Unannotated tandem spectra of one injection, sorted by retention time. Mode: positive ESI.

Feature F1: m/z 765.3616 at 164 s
MAIN PEAKS:
110.0681, 337.1945, 365.1883, 436.2227, 651.7987, 765.3582
OTHER PEAKS:
157.0942, 175.1152, 181.1046, 209.0987, 249.1285, 338.1967, 395.1603, 408.2307, 652.3022, 695.9697, 715.8284, 745.3745

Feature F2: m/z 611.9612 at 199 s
MAIN PEAKS:
110.0696, 120.0790, 136.0735, 235.1149, 237.1193, 265.1156
OTHER PEAKS:
129.1003, 147.1099, 166.0581, 207.1194, 238.1245, 246.1773, 257.1358, 285.1306, 357.2092, 400.1590, 475.2362, 589.3240

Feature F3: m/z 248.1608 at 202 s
MAIN PEAKS:
131.0828, 174.1251, 220.1293, 248.1610
OTHER PEAKS:
91.0537, 103.0521, 175.1299, 176.1396, 184.1098, 202.1194, 221.1339

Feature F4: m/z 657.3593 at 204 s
MAIN PEAKS:
657.3591
OTHER PEAKS:
84.0429, 84.0792, 110.0680, 113.0680, 120.0776, 129.0994, 130.0636, 136.0741, 159.0874, 167.0886, 191.0793, 195.0825, 323.1395

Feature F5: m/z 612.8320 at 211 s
MAIN PEAKS:
120.0786, 165.0998, 276.1285
OTHER PEAKS:
86.0945, 121.0809, 129.0980, 136.0721, 186.0885, 226.0812, 227.1721, 243.1025, 259.1039, 299.1660, 390.1717, 410.1945, 439.2257, 538.2917, 539.2974

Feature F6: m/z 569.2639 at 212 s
MAIN PEAKS:
110.0690, 120.0783, 136.0727, 235.1155, 237.1199, 265.1144
OTHER PEAKS:
118.0840, 166.0572, 183.1095, 192.0986, 207.1201, 229.1150, 238.1230, 283.1382, 285.1292, 382.1831, 446.2029, 489.7167

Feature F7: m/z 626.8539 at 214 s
MAIN PEAKS:
120.0785, 233.1601, 261.1557, 623.0221, 624.0255
OTHER PEAKS:
86.0959, 121.0837, 129.0982, 234.1404, 234.1651, 270.1395, 335.1882, 428.2080, 448.2773, 527.2767, 541.0006, 622.0233, 625.0269

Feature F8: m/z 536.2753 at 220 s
MAIN PEAKS:
104.0505, 120.0787, 129.0994, 206.0977, 248.1568, 251.1180, 252.1205, 279.1124, 282.1413, 446.2554, 447.2594
OTHER PEAKS:
147.1099, 181.0947, 199.1034, 207.1029, 230.1438, 233.1600, 349.2033

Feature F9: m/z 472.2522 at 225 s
MAIN PEAKS:
469.2429, 472.2502
OTHER PEAKS:
129.0990, 469.7531

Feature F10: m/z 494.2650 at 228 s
MAIN PEAKS:
494.2646
OTHER PEAKS:
89.0584, 129.0981, 133.0816, 177.1101, 218.0929, 240.1119, 277.0902, 491.2553, 491.7574, 492.2552, 492.7587

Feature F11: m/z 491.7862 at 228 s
MAIN PEAKS:
129.0999, 233.0712

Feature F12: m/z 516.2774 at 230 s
MAIN PEAKS:
516.2771
OTHER PEAKS:
89.0579, 129.0972, 133.0836, 136.0759, 144.0719, 177.1103, 513.2678, 513.7720, 514.2666

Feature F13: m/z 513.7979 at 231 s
MAIN PEAKS:
129.1004, 133.0842, 177.1059, 262.1208

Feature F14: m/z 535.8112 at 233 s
MAIN PEAKS:
89.0577, 120.0769, 129.0996, 133.0840, 144.0731, 155.0723, 166.0906, 177.1085, 262.1147

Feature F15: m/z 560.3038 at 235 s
MAIN PEAKS:
560.3027
OTHER PEAKS:
84.0435, 88.0367, 89.0578, 120.0779, 129.1009, 133.0840, 136.0743, 144.0750, 166.0884, 177.1109, 221.1326, 557.2922, 557.7964, 558.2915

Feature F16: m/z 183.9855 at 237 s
MAIN PEAKS:
108.0005, 122.0033, 165.9752
OTHER PEAKS:
130.0381, 138.9641, 166.9816, 167.9700

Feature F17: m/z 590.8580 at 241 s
MAIN PEAKS:
343.1606, 344.1640, 589.2920
OTHER PEAKS:
110.0700, 120.0794, 129.0996, 133.0830, 136.0743, 466.2246

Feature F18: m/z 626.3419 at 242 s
MAIN PEAKS:
623.0242, 624.0273, 626.3413
OTHER PEAKS:
478.9875, 541.0034, 559.0111, 622.0258, 623.3334

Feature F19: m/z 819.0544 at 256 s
MAIN PEAKS:
110.0690, 120.0785, 171.1096, 199.1049, 221.1106, 318.1617, 337.1942, 365.1886, 436.2258
OTHER PEAKS:
129.1002, 181.1031, 209.0993, 282.1406, 300.1510, 319.1640, 408.2289, 465.2295, 622.2854

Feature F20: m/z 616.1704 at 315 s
MAIN PEAKS:
557.1567, 616.1696
OTHER PEAKS:
555.1598, 558.1602, 559.1638, 614.1739

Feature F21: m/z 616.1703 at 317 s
MAIN PEAKS:
557.1573, 616.1696
OTHER PEAKS:
555.1625, 558.1589, 559.1622, 614.1729

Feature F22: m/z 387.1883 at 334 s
MAIN PEAKS:
175.0127, 231.0745, 331.1268
OTHER PEAKS:
83.0493, 101.0589, 147.1136, 176.0163, 193.0222, 227.0457, 275.0651, 332.1326

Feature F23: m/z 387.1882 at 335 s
MAIN PEAKS:
175.0129, 331.1266
OTHER PEAKS:
147.1143, 176.0171, 193.0235, 227.0450, 231.0748, 275.0622, 332.1281

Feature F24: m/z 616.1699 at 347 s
MAIN PEAKS:
540.0031, 557.1560, 616.1691
OTHER PEAKS:
89.0595, 133.0820, 177.1091, 331.9508, 393.9648, 415.9678, 455.9792, 457.9751, 475.9894, 477.9809, 555.1544, 558.0098, 558.1570, 559.1603, 614.1818

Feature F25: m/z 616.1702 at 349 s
MAIN PEAKS:
540.0005, 557.1568, 616.1721
OTHER PEAKS:
311.9481, 351.9514, 393.9649, 413.9800, 415.9672, 455.9836, 457.9706, 475.9879, 477.9794, 558.0123, 558.1608, 614.1630

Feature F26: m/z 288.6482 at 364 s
MAIN PEAKS:
104.1057, 112.9887, 124.9981, 136.9286, 154.9395, 172.9509, 181.0226, 184.0712, 198.9653, 216.9763, 240.0954
OTHER PEAKS:
139.0287, 149.0096, 185.0741, 190.9622

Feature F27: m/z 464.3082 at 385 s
MAIN PEAKS:
292.2961, 293.3001, 310.3070
OTHER PEAKS:
155.0063, 311.3105, 390.2733, 446.2950, 464.3078

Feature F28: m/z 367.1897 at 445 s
MAIN PEAKS:
367.1901
OTHER PEAKS:
104.9982, 123.0081, 132.9912, 137.0248, 193.0379, 197.0460, 209.0438, 215.0528, 227.0575, 249.0743, 255.0887, 267.0841, 277.1026

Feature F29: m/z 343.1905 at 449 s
MAIN PEAKS:
343.1902
OTHER PEAKS:
104.9992, 119.0152, 137.0111, 165.0299, 201.0403, 223.0603, 229.0697, 319.1931, 337.1984

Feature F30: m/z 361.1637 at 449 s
MAIN PEAKS:
140.9825, 178.9766, 319.1900, 337.2004, 338.2010, 355.2107
OTHER PEAKS:
130.9980, 150.9813, 154.9996, 164.9946, 167.0019, 177.0184, 189.0029, 191.0041, 200.9995, 223.0220, 320.1969, 359.1610

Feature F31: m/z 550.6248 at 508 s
MAIN PEAKS:
550.6227
OTHER PEAKS:
298.3427

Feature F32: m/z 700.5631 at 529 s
MAIN PEAKS:
184.0703, 264.2654, 265.2685, 520.5018
OTHER PEAKS:
252.2678, 282.2750, 502.4873, 521.5056, 682.5526, 683.5559

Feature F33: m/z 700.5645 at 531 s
MAIN PEAKS:
184.0710, 264.2643
OTHER PEAKS:
252.2633, 265.2722, 282.2719, 283.2841, 502.4921, 520.5076, 682.5585, 683.5536

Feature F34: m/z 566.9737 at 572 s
MAIN PEAKS:
262.2490, 263.2535, 264.2636
OTHER PEAKS:
250.2483, 265.2688, 280.2611, 281.2692, 282.2736, 546.5126

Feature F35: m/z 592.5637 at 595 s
MAIN PEAKS:
262.2487, 263.2531, 264.2674
OTHER PEAKS:
236.2339, 250.2502, 265.2710, 280.2613, 282.2811, 574.5444, 575.5453

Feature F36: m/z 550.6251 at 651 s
MAIN PEAKS:
550.6237

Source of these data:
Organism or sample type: Homo sapiens
Instrument: impact
Study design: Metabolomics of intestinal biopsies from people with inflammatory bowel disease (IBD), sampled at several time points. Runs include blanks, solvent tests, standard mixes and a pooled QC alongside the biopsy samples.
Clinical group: inflammatory bowel disease
Material: intestinal biopsy
